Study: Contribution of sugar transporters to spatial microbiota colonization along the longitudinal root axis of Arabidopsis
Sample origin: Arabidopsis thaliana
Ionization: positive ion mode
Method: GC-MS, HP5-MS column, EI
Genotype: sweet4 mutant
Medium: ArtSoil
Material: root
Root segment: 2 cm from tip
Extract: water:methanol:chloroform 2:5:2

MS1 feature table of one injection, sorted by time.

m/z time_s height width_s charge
321.1 966 3.9e3 5 -
451.2 966 1.9e3 2 1
222.0 966 1.6e3 4 -
177.0 966 1.6e3 4 -
183.0 966 1.4e3 2 -
327.2 970 1.5e3 2 1
245.0 974 2.2e3 3 -
407.1 974 1.5e3 2 -
441.2 974 4.2e3 2 1
456.2 974 3.8e3 2 -
203.0 974 3.3e3 2 -
175.0 974 2.3e3 2 -
457.2 974 1.9e3 2 -
382.1 974 1.8e3 2 -
271.1 974 1.4e3 2 -
144.0 974 1.3e3 2 -
151.0 974 1.3e3 4 -
279.0 974 1.3e3 2 -
293.1 974 1.0e4 2 1
189.0 974 6.5e3 2 -
143.0 974 6.3e3 2 -
206.0 974 5.3e3 2 -
292.1 974 5.3e3 2 -
343.1 974 4.9e3 2 1
190.1 974 4.5e3 2 -
230.1 974 4.3e3 2 -
161.0 974 4.2e3 2 -
135.0 974 3.2e3 2 -
157.0 974 3.2e3 2 -
215.0 974 3.1e3 2 -
223.0 974 3.0e3 3 1
231.1 974 3.0e3 2 -
145.0 974 2.0e3 3 -
406.1 974 1.8e3 2 -
83.0 974 1.7e3 3 -
229.0 974 1.7e3 2 -
277.1 974 1.5e3 2 -
244.0 974 1.5e3 3 -
155.0 974 1.4e3 3 -
303.1 974 1.3e3 2 -
393.2 975 1.2e4 2 1
434.2 975 9.0e3 2 1
507.3 975 8.9e3 2 1
243.1 975 4.9e3 2 -
419.2 975 3.7e3 2 1
177.0 975 3.6e3 2 -
509.3 975 2.7e3 2 1
81.0 975 2.2e3 2 -
417.1 975 2.1e3 2 1
317.2 975 2.0e3 1 -
331.1 975 1.7e3 2 -
159.0 975 1.6e3 4 -
163.0 975 1.6e3 2 -
201.0 975 1.5e3 2 -
392.1 975 1.4e3 2 -
169.0 975 1.4e3 2 -
329.0 975 1.3e3 3 1
141.0 975 1.3e3 2 -
278.1 975 1.4e3 2 -
222.1 975 5.1e3 3 -
341.0 975 4.5e3 2 -
429.1 975 4.1e3 2 -
295.1 975 2.6e3 3 1
326.9 975 2.0e3 3 1
342.0 975 1.8e3 3 -
431.1 975 1.5e3 2 -
503.2 976 2.7e3 2 1
401.0 976 1.9e3 2 -
325.0 976 1.4e3 2 -
415.0 976 2.6e3 2 -
430.0 976 2.0e3 2 -
358.1 976 1.0e4 2 1
117.0 981 6.6e3 2 -
132.0 981 3.6e3 3 -
327.2 981 5.1e3 2 1
145.0 981 2.1e3 2 -
341.0 983 1.3e3 2 -
361.1 984 2.5e3 2 1
103.0 986 7.1e3 3 -
157.0 986 3.7e3 2 1
129.0 986 3.4e3 4 -
229.0 986 2.7e3 2 -
262.1 986 2.6e3 2 -
89.0 986 2.2e3 2 -
84.0 986 2.1e3 2 -
83.0 986 1.8e3 3 -
305.1 986 1.4e3 3 -
327.3 986 1.1e4 2 1
217.1 986 9.5e3 2 -
206.1 986 3.2e3 2 -
307.1 986 1.3e3 2 1
97.0 986 2.4e3 3 -
357.0 988 1.5e3 3 1
290.1 989 3.9e3 2 -
292.1 989 1.5e3 2 -
291.1 989 1.8e3 2 -
217.1 990 1.0e4 2 1
316.1 990 9.3e3 2 1
202.0 990 3.9e3 2 1
301.1 990 3.5e3 2 1
216.0 990 1.5e3 2 -
204.1 993 8.5e3 2 -
293.1 993 2.0e3 2 1
174.0 993 1.4e3 2 -
143.0 995 1.8e3 2 1
97.0 995 3.3e3 2 -
155.0 995 3.1e3 2 -
157.1 995 7.7e3 2 -
139.1 995 3.7e3 2 1
111.0 995 2.7e3 2 -
83.0 995 2.2e3 3 -
108.0 995 1.6e3 2 -
231.1 995 1.4e3 2 -
247.1 995 1.3e3 2 -
125.0 996 1.5e3 2 -
229.1 996 2.6e3 2 -
205.1 998 4.8e3 2 1
319.1 999 7.5e3 2 1
257.1 999 1.6e3 1 -
222.0 1000 1.4e3 1 -
221.1 1001 3.9e3 2 -
295.1 1001 1.7e3 2 -
201.1 1001 1.4e3 2 -
126.0 1002 8.0e3 3 -
108.0 1002 2.0e3 2 -
143.0 1002 1.9e3 4 -
157.1 1002 9.5e3 3 1
97.0 1002 4.4e3 3 -
111.1 1002 3.6e3 3 -
83.1 1002 3.2e3 3 -
125.0 1002 2.2e3 2 -
231.1 1002 2.0e3 3 -
247.1 1002 1.9e3 2 1
113.0 1002 1.6e3 6 -
155.1 1002 5.2e3 2 -
139.1 1002 5.1e3 3 -
229.1 1002 3.2e3 2 -
215.0 1002 1.4e3 3 -
218.1 1003 2.6e3 4 -
221.0 1007 2.4e3 2 -
299.1 1009 1.4e3 2 1
201.1 1011 2.2e3 5 -
231.1 1011 1.8e3 2 -
125.0 1011 1.4e3 2 -
83.1 1011 6.0e3 2 -
110.0 1011 4.8e3 2 -
155.0 1011 4.5e3 2 -
94.1 1011 3.8e3 2 -
229.1 1011 3.5e3 2 1
151.0 1011 2.5e3 2 -
137.0 1011 2.1e3 2 -
81.1 1012 1.2e4 2 -
157.1 1012 8.6e3 2 1
262.2 1012 7.4e3 2 1
96.1 1012 7.1e3 6 -
82.0 1012 6.2e3 2 -
150.1 1012 6.0e3 2 -
109.1 1012 5.9e3 2 -
97.1 1012 5.8e3 2 -
68.0 1012 4.9e3 2 -
178.1 1012 4.1e3 2 -
136.1 1012 4.1e3 2 -
139.1 1012 3.5e3 2 -
123.1 1012 3.5e3 2 -
111.0 1012 3.2e3 2 -
220.2 1012 2.8e3 2 -
122.1 1012 2.8e3 2 -
124.1 1012 2.5e3 2 -
164.1 1012 2.5e3 2 -
163.0 1012 2.3e3 1 -
187.0 1012 1.8e3 2 -
179.1 1012 1.7e3 2 -
138.1 1012 1.7e3 2 -
352.2 1012 1.4e3 1 1
156.0 1012 1.3e3 3 -
165.1 1012 1.6e3 2 -
215.1 1012 1.6e3 2 -
123.1 1012 2.8e3 6 -
84.0 1013 3.3e3 6 -
180.1 1013 1.8e3 2 -
222.2 1013 2.9e3 2 -
264.2 1013 2.0e3 2 -
186.0 1013 1.3e3 5 -
339.3 1014 1.1e4 2 1
98.0 1014 3.5e3 4 -
160.1 1014 4.8e3 2 -
161.0 1014 1.9e3 3 -
144.1 1014 1.5e3 2 -
262.2 1014 3.0e3 2 -
402.3 1014 2.0e3 2 1
81.1 1015 1.1e4 2 -
80.1 1015 8.6e3 2 -
119.0 1015 3.9e3 3 -
337.2 1015 3.6e3 2 -
178.1 1015 2.0e3 1 -
159.0 1015 1.8e3 3 -
211.0 1015 1.5e3 2 -
243.1 1015 1.5e3 3 -
312.2 1015 1.3e3 3 -
67.0 1015 1.1e4 2 -
